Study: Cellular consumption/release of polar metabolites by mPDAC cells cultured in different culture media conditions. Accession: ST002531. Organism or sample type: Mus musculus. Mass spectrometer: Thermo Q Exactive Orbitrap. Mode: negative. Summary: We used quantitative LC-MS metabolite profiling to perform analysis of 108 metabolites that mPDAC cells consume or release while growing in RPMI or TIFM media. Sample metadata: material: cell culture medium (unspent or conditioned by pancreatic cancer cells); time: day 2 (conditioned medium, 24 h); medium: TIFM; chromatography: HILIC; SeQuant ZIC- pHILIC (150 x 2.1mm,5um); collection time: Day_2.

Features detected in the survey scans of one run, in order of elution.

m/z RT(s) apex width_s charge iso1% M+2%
91.051 637 2.3e5 13 - - -
269.083 637 2.0e5 11 - - -
295.079 637 1.8e5 11 - - -
287.052 637 1.3e5 11 - - -
154.013 637 1.2e5 14 - - -
175.049 637 7.9e4 8 - - -
179.031 637 6.4e4 12 - - -
140.244 637 5.1e4 11 - - -
171.008 637 4.8e4 12 - - -
209.061 637 4.6e4 9 - - -
142.052 637 4.3e4 13 - - -
446.086 637 3.2e4 7 - - -
145.052 637 3.1e4 44 - - -
123.990 637 2.9e4 37 - - -
124.003 637 2.8e4 22 - - -
222.064 637 2.7e4 11 - - -
469.738 637 2.4e4 23 - - -
143.109 637 2.4e4 18 - - -
119.946 637 2.3e4 27 - - -
541.273 637 2.0e4 12 - - -
94.978 638 1.1e5 20 - - -
265.070 638 7.3e4 11 - - -
121.029 638 6.9e4 7 - - -
229.014 638 6.1e4 11 - - -
450.099 638 4.6e4 7 - - -
220.028 638 2.8e4 12 - - -
271.318 638 2.4e4 9 - - -
92.632 638 2.1e4 14 - - -
109.239 638 1.9e4 14 - - -
132.027 640 1.7e5 9 - - -
387.989 640 1.2e5 14 1 20 -
132.038 640 8.5e4 15 - - -
123.038 640 7.0e4 11 - - -
637.928 640 5.8e4 11 - - -
75.037 640 4.0e4 8 - - -
313.047 640 3.3e4 11 - - -
166.027 640 2.1e4 30 - - -
134.035 641 2.3e5 14 - - -
194.907 641 2.0e5 20 - - -
158.027 641 1.5e5 14 - - -
137.049 641 4.6e4 12 - - -
136.068 641 4.3e4 13 - - -
865.169 641 4.1e4 6 - - -
78.919 641 2.8e4 17 - - -
117.058 641 2.7e4 18 - - -
111.021 641 2.7e4 42 - - -
256.742 641 2.6e4 20 - - -
128.193 641 2.5e4 12 - - -
137.988 641 2.2e4 36 - - -
112.041 642 1.0e5 15 - - -
118.034 642 9.5e4 7 - - -
311.011 642 8.4e4 17 - - -
306.997 642 6.1e4 20 - - -
167.059 642 3.0e4 33 - - -
350.362 642 2.8e4 44 - - -
211.077 643 1.7e5 13 - - -
312.008 643 6.9e4 17 - - -
166.016 643 5.6e4 9 - - -
132.017 643 4.0e4 7 - - -
129.024 643 3.6e4 9 - - -
662.410 643 2.6e4 12 - - -
139.977 643 2.5e4 12 - - -
271.347 643 2.3e4 6 - - -
136.040 644 1.8e5 7 - - -
190.020 644 1.4e5 15 - - -
179.059 644 9.4e4 8 - - -
198.020 644 4.0e4 11 - - -
128.046 644 3.8e4 9 - - -
98.025 644 3.7e4 8 - - -
196.040 644 3.7e4 13 - - -
236.046 644 3.5e4 13 - - -
94.991 644 3.4e4 26 - - -
307.102 644 2.7e4 11 - - -
143.073 644 2.7e4 12 - - -
115.982 644 2.4e4 11 - - -
668.114 644 2.4e4 11 - - -
353.152 646 6.4e4 14 - - -
87.009 647 1.4e5 12 - - -
274.106 647 1.2e5 13 - - -
192.020 647 6.8e4 11 - - -
157.015 647 6.5e4 32 - - -
138.971 647 6.5e4 49 - - -
302.987 647 4.7e4 14 - - -
307.994 647 4.5e4 18 - - -
136.021 647 3.5e4 17 - - -
194.006 647 3.2e4 18 - - -
281.140 647 2.1e4 9 - - -
130.846 647 2.0e4 26 - - -
163.036 648 2.2e5 14 - - -
147.024 648 7.5e4 8 - - -
355.013 648 7.0e4 11 - - -
313.131 648 4.2e4 11 - - -
94.993 648 3.8e4 13 - - -
662.390 648 3.1e4 8 - - -
104.004 648 2.9e4 27 - - -
199.956 648 2.9e4 32 - - -
296.040 649 1.8e5 17 - - -
251.005 649 1.7e5 11 - - -
320.014 649 1.5e5 23 - - -
118.042 649 1.5e5 20 - - -
328.984 649 6.8e4 12 - - -
295.069 649 4.6e4 11 - - -
272.005 649 2.7e4 8 - - -
238.130 649 2.7e4 30 - - -
120.982 649 2.4e4 12 - - -
180.062 650 1.4e5 15 - - -
99.009 650 1.2e5 6 - - -
94.984 650 1.0e5 21 - - -
203.069 650 7.9e4 9 - - -
78.960 650 7.9e4 13 - - -
232.012 650 7.5e4 12 - - -
250.009 650 4.6e4 8 - - -
623.138 652 1.0e5 15 - - -
134.038 652 6.2e4 10 - - -
346.994 652 3.2e4 11 - - -
137.025 652 2.4e4 20 - - -
290.987 653 8.4e4 11 - - -
325.030 653 7.5e4 20 - - -
129.057 653 3.7e4 47 - - -
398.975 653 3.2e4 14 - - -
77.970 653 2.5e4 17 - - -
154.052 653 2.0e4 18 - - -
320.998 654 1.6e5 12 - - -
154.063 654 1.0e5 18 - - -
117.016 654 9.8e4 11 - - -
147.036 654 9.2e4 12 - - -
168.992 654 9.0e4 12 - - -
132.924 654 7.4e4 21 - - -
184.969 654 4.2e4 23 - - -
137.992 654 2.9e4 32 - - -
117.011 654 2.6e4 8 - - -
103.041 654 2.0e4 18 - - -
263.099 655 5.1e4 15 - - -
155.948 655 3.8e4 14 - - -
156.945 655 3.6e4 15 - - -
122.026 655 2.3e4 48 - - -
147.044 655 2.1e4 17 - - -
136.938 655 2.0e4 12 - - -
281.110 656 1.1e5 11 - - -
278.003 656 7.5e4 12 - - -
297.975 656 7.4e4 13 - - -
281.013 656 7.1e4 14 - - -
197.960 656 4.9e4 75 - - -
172.951 656 4.5e4 11 - - -
258.923 656 4.3e4 24 - - -
172.966 656 3.5e4 8 - - -
311.904 656 2.7e4 10 - - -
134.974 656 2.7e4 14 - - -
228.933 656 2.5e4 17 - - -
117.009 656 2.5e4 12 - - -
127.898 656 2.1e4 36 - - -
234.923 657 7.0e4 12 - - -
237.952 657 3.1e4 17 - - -
138.021 657 2.6e4 27 - - -
215.965 657 2.2e4 7 - - -
310.905 659 1.4e5 10 - - -
210.933 659 1.3e5 14 - - -
233.926 659 1.1e5 10 - - -
276.934 659 7.2e4 23 - - -
188.941 659 4.6e4 17 - - -
236.955 659 4.2e4 19 - - -
411.093 659 2.8e4 15 - - -
194.942 659 2.5e4 13 - - -
160.084 659 2.5e4 20 - - -
162.961 659 2.5e4 14 - - -
298.916 659 2.3e4 17 - - -
177.042 659 2.1e4 15 - - -
313.933 660 8.0e4 13 - - -
286.914 660 7.4e4 10 - - -
115.005 660 5.6e4 10 - - -
166.959 660 5.4e4 18 - - -
292.894 660 4.3e4 10 - - -
209.936 660 4.1e4 13 - - -
142.918 660 3.5e4 27 - - -
261.001 660 3.0e4 11 - - -
134.866 660 2.4e4 26 - - -
133.993 660 2.4e4 17 - - -
211.933 660 2.1e4 10 - - -
300.979 660 2.0e4 18 - - -
254.884 661 8.6e4 14 - - -
116.929 661 8.1e4 17 - - -
122.969 661 5.0e4 20 - - -
288.911 661 3.1e4 6 - - -
140.967 661 2.3e4 12 - - -
252.886 662 7.3e4 14 - - -
336.901 662 3.8e4 40 - - -
90.972 662 3.7e4 27 - - -
94.988 662 3.3e4 7 - - -
263.146 662 3.0e4 11 - - -
145.008 663 1.2e5 7 - - -
286.164 663 7.0e4 10 - - -
144.999 663 5.2e4 7 - - -
145.030 663 3.5e4 6 - - -
248.204 663 2.5e4 7 - - -
267.960 663 2.3e4 6 - - -
144.993 663 2.1e4 7 - - -
113.049 663 2.0e4 13 - - -
78.960 665 1.8e5 5 - - -
144.031 665 4.9e4 8 - - -
172.027 665 4.8e4 19 - - -
223.996 665 4.5e4 11 - - -
201.988 665 4.0e4 10 - - -
173.011 665 3.8e4 10 - - -
120.013 665 3.2e4 14 - - -
80.917 665 2.9e4 15 - - -
233.080 665 2.4e4 7 - - -
323.999 666 1.5e5 6 - - -
396.960 666 1.4e5 8 1 18 -
149.029 666 1.3e5 8 - - -
161.995 666 7.9e4 10 - - -
295.969 666 7.2e4 6 - - -
344.979 666 5.7e4 8 - - -
236.025 666 5.7e4 7 - - -
152.036 666 4.7e4 8 - - -
277.966 666 4.1e4 32 - - -
303.015 666 4.1e4 8 - - -
324.998 666 3.1e4 5 - - -
151.027 666 2.8e4 41 - - -
130.088 666 2.5e4 31 - - -
180.006 666 2.4e4 7 - - -
246.029 666 2.3e4 10 - - -
254.062 667 2.0e5 8 - - -
281.033 667 1.1e5 7 - - -
217.991 667 9.5e4 8 - - -
140.019 667 5.4e4 11 - - -
249.028 667 4.5e4 10 - - -
313.979 667 4.1e4 6 - - -
245.032 667 4.0e4 8 - - -
192.025 667 3.7e4 16 - - -
94.994 667 3.4e4 18 - - -
370.034 667 2.5e4 5 - - -
116.036 667 2.3e4 29 - - -
330.904 668 2.2e5 5 - - -
348.915 668 1.9e5 4 - - -
306.991 668 1.9e5 6 - - -
384.970 668 1.5e5 5 - - -
402.980 668 1.5e5 4 - - -
375.036 668 1.0e5 5 - - -
334.102 668 7.5e4 10 - - -
236.046 668 7.3e4 8 - - -
400.993 668 3.1e4 5 - - -
270.970 668 2.6e4 7 - - -
320.971 668 2.4e4 6 - - -
272.926 669 1.3e5 5 - - -
332.893 669 1.2e5 4 - - -
386.958 669 1.1e5 4 - - -
234.916 669 1.1e5 6 - - -
312.893 669 9.8e4 4 - - -
259.973 669 6.1e4 7 - - -
357.950 669 5.1e4 6 - - -
248.010 669 4.8e4 4 - - -
297.958 669 4.2e4 5 - - -
352.112 669 4.2e4 8 - - -
379.011 669 2.4e4 5 - - -
314.883 671 2.2e5 5 - - -
455.928 671 4.9e4 6 - - -
553.906 671 2.8e4 7 - - -
152.988 671 2.8e4 13 - - -
185.966 671 2.7e4 11 - - -
141.010 671 2.4e4 11 - - -
256.912 671 2.2e4 7 - - -
103.016 671 2.1e4 20 - - -
176.945 671 2.0e4 6 - - -
352.893 672 2.2e5 31 - - -
424.969 672 1.5e5 8 - - -
335.968 672 8.8e4 10 - - -
412.860 672 3.9e4 6 - - -
672.944 672 3.9e4 5 - - -
432.079 672 3.3e4 8 - - -
334.024 672 2.9e4 5 - - -
653.848 672 2.4e4 7 - - -
219.980 672 2.3e4 7 - - -
492.827 672 2.2e4 7 - - -
279.024 672 2.2e4 7 - - -
96.978 673 1.3e5 8 - - -
137.028 673 5.8e4 4 - - -
651.885 673 4.0e4 8 - - -
749.864 673 2.6e4 7 - - -
555.870 673 2.2e4 6 - - -
531.923 674 9.5e4 10 - - -
629.903 674 8.8e4 8 - - -
96.961 674 7.9e4 14 - - -
433.946 674 7.0e4 10 - - -
158.927 674 5.6e4 8 - - -
727.880 674 5.0e4 8 - - -
135.946 674 4.8e4 13 - - -
194.998 674 4.1e4 12 - - -
197.897 674 3.0e4 14 - - -
553.711 674 2.7e4 7 - - -
84.012 674 2.4e4 8 - - -
409.149 674 2.0e4 8 - - -
180.953 675 9.2e4 17 - - -
201.978 675 7.2e4 17 - - -
136.951 675 4.6e4 16 - - -
104.004 675 2.7e4 19 - - -
414.849 677 1.4e5 16 - - -
140.978 677 7.9e4 18 - - -
392.908 677 5.8e4 7 - - -
91.031 677 3.6e4 6 - - -
212.891 677 2.5e4 10 - - -
139.981 677 2.5e4 10 - - -
134.944 677 2.5e4 5 - - -
510.863 678 1.7e5 16 - - -
103.005 678 1.5e5 13 - - -
608.842 678 1.2e5 14 - - -
178.942 678 4.4e4 8 - - -
804.798 678 3.0e4 8 - - -
81.046 678 2.9e4 52 - - -
106.015 678 2.6e4 10 - - -
73.233 678 2.3e4 7 - - -
364.947 678 2.2e4 5 - - -
432.860 679 1.8e5 16 - - -
118.952 679 1.7e5 18 - - -
586.859 679 1.2e5 10 - - -
136.025 679 1.1e5 6 - - -
200.945 679 7.2e4 23 - - -
454.980 679 7.0e4 19 - - -
266.970 679 6.0e4 17 - - -
96.957 679 3.8e4 11 - - -
71.014 680 1.1e5 5 - - -
96.980 680 7.1e4 10 - - -
706.820 680 5.4e4 12 - - -
96.965 680 4.6e4 16 - - -
730.765 680 4.0e4 11 - - -
865.190 680 3.2e4 16 - - -
96.974 681 1.8e5 13 - - -
328.971 681 1.6e5 10 - - -
168.992 681 1.2e5 18 - - -
232.997 681 4.2e4 18 - - -
496.866 681 4.2e4 8 - - -
336.957 681 3.2e4 5 - - -
87.046 681 2.5e4 16 - - -
81.197 681 2.3e4 7 - - -
72.993 683 6.8e4 7 - - -
632.787 683 6.5e4 16 - - -
326.063 683 4.6e4 12 - - -
395.754 683 2.8e4 12 - - -
133.003 684 1.9e5 6 - - -
216.930 684 1.8e5 33 - - -
238.979 684 1.1e5 14 - - -
260.028 684 7.0e4 8 - - -
523.372 684 4.7e4 14 - - -
188.437 684 4.3e4 10 - - -
365.015 684 4.0e4 10 - - -
216.295 684 3.8e4 19 - - -
753.657 684 3.5e4 20 - - -
128.692 684 3.3e4 17 - - -
411.498 684 3.2e4 18 - - -
85.251 684 2.9e4 14 - - -
320.557 684 2.8e4 10 - - -
139.033 685 2.1e5 11 - - -
274.027 685 2.0e5 8 - - -
352.917 685 5.8e4 18 - - -
434.867 685 5.7e4 23 - - -
865.157 685 5.1e4 6 - - -
350.363 685 5.0e4 14 - - -
92.471 685 4.4e4 14 - - -
237.983 685 4.1e4 8 - - -
256.745 685 3.8e4 18 - - -
244.966 685 3.7e4 18 - - -
162.539 685 3.6e4 16 - - -
454.842 685 3.5e4 27 - - -
687.964 685 3.2e4 12 - - -
130.846 685 3.1e4 12 - - -
192.245 685 3.1e4 20 - - -
303.015 685 2.9e4 7 - - -
541.271 685 2.8e4 10 - - -
109.794 685 2.8e4 20 - - -
71.795 685 2.2e4 14 - - -
75.796 685 2.1e4 16 - - -
72.690 685 2.0e4 13 - - -
314.908 686 1.7e5 31 - - -
96.978 686 1.5e5 17 - - -
72.994 686 1.2e5 8 - - -
423.979 686 1.0e5 8 - - -
534.808 686 6.2e4 14 - - -
294.400 686 6.0e4 11 - - -
523.381 686 5.9e4 17 - - -
195.016 686 5.0e4 8 - - -
586.769 686 4.9e4 12 - - -
159.425 686 4.5e4 17 - - -
104.413 686 3.9e4 11 - - -
205.875 686 3.7e4 14 - - -
271.321 686 3.7e4 18 - - -
271.348 686 3.6e4 8 - - -
245.160 686 3.5e4 16 - - -
287.174 686 3.4e4 18 - - -
386.972 686 3.4e4 8 - - -
469.739 686 3.4e4 19 - - -
264.923 686 3.3e4 22 - - -
90.031 686 3.3e4 12 - - -
82.637 686 3.2e4 14 - - -
97.990 686 3.2e4 14 - - -
102.876 686 3.1e4 8 - - -
74.843 686 3.1e4 13 - - -
197.527 686 3.0e4 20 - - -
81.553 686 2.9e4 19 - - -
105.986 686 2.9e4 19 - - -
97.521 686 2.8e4 19 - - -
79.106 686 2.8e4 20 - - -
